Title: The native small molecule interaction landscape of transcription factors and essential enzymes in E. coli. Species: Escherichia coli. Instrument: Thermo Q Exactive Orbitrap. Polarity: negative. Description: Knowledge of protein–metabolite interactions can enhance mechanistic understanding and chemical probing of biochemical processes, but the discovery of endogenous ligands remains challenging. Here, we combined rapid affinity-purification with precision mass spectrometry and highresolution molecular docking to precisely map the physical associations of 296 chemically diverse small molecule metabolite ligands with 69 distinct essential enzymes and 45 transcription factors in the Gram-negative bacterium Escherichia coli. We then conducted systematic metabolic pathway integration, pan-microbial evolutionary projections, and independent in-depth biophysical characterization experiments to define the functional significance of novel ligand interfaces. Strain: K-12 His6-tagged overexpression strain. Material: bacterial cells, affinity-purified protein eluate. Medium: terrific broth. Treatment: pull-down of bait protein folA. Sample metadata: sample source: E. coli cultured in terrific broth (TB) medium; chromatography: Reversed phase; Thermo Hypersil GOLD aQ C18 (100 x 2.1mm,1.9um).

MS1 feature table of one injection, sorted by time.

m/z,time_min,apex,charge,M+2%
181.086,7.36,4.0e4,-,-
467.373,7.38,6.0e4,-,-
138.055,7.38,4.6e4,-,-
411.093,7.40,1.3e5,-,-
132.922,7.40,5.7e4,-,-
170.045,7.40,4.6e4,-,-
162.055,7.40,4.1e4,-,-
293.124,7.40,3.3e4,-,-
127.896,7.42,1.3e5,-,-
585.364,7.42,1.0e5,-,-
214.858,7.42,7.7e4,-,-
219.087,7.42,7.3e4,-,-
629.390,7.42,7.1e4,-,-
243.018,7.42,6.4e4,-,-
241.976,7.42,5.5e4,-,-
355.176,7.42,5.1e4,-,-
229.965,7.42,4.9e4,-,-
315.058,7.42,4.9e4,-,-
230.962,7.42,4.7e4,-,-
183.138,7.42,4.6e4,-,-
172.060,7.42,4.1e4,-,-
325.274,7.42,4.0e4,-,-
359.207,7.42,3.7e4,-,-
411.347,7.44,7.8e4,-,-
189.131,7.44,5.9e4,-,-
339.290,7.44,4.7e4,-,-
385.223,7.44,4.4e4,-,-
170.118,7.44,4.2e4,-,-
311.113,7.44,3.9e4,-,-
197.154,7.44,3.3e4,-,-
351.220,7.46,1.3e5,-,-
299.026,7.46,1.2e5,-,-
223.133,7.46,7.2e4,-,-
149.096,7.46,5.1e4,-,-
297.170,7.46,4.9e4,-,-
237.113,7.46,4.4e4,-,-
441.262,7.46,3.6e4,-,-
139.002,7.46,3.5e4,-,-
295.155,7.46,3.5e4,-,-
319.139,7.48,4.7e4,-,-
355.139,7.48,4.3e4,-,-
165.054,7.48,3.9e4,-,-
232.924,7.48,3.6e4,-,-
196.060,7.48,3.5e4,-,-
337.184,7.52,1.1e5,-,-
387.184,7.54,9.1e4,-,-
285.243,7.54,6.8e4,-,-
311.974,7.54,6.3e4,-,-
225.795,7.54,6.0e4,-,-
733.454,7.56,8.7e4,-,-
471.074,7.56,5.4e4,-,-
365.175,7.56,5.2e4,-,-
177.091,7.56,4.6e4,-,-
401.218,7.56,4.3e4,-,-
297.046,7.56,3.9e4,-,-
708.454,7.58,1.3e5,-,-
223.797,7.58,1.2e5,-,-
137.891,7.58,1.2e5,-,-
409.165,7.58,1.0e5,-,-
221.800,7.58,8.5e4,-,-
499.149,7.58,8.3e4,-,-
375.024,7.58,8.3e4,-,-
219.102,7.58,8.1e4,-,-
297.279,7.58,6.7e4,-,-
164.060,7.58,6.6e4,-,-
284.974,7.58,6.0e4,-,-
226.071,7.58,4.8e4,-,-
451.379,7.62,5.9e4,-,-
179.070,7.62,4.9e4,-,-
259.819,7.62,3.7e4,-,-
200.055,7.66,6.6e4,-,-
423.260,7.66,4.2e4,-,-
309.170,7.66,4.1e4,-,-
274.138,7.66,3.8e4,-,-
439.379,7.68,1.2e5,-,-
439.125,7.68,1.1e5,-,-
653.300,7.68,7.0e4,-,-
369.155,7.68,3.8e4,-,-
138.018,7.68,3.5e4,-,-
313.238,7.70,1.0e5,-,-
470.261,7.70,9.6e4,1,-
247.173,7.70,6.3e4,-,-
341.180,7.72,4.4e4,-,-
281.103,7.72,3.8e4,-,-
393.213,7.72,3.2e4,-,-
332.173,7.74,8.7e4,-,-
509.420,7.74,5.6e4,-,-
327.254,7.74,4.2e4,-,-
271.155,7.74,3.4e4,-,-
207.087,7.78,6.6e4,-,-
349.186,7.80,7.1e4,-,-
453.394,7.80,6.6e4,-,-
498.256,7.80,5.7e4,-,-
244.119,7.80,5.3e4,-,-
407.229,7.80,5.3e4,-,-
361.186,7.80,4.7e4,-,-
297.170,7.80,4.4e4,-,-
227.055,7.80,4.1e4,-,-
353.160,7.80,3.9e4,-,-
364.270,7.82,1.1e5,-,-
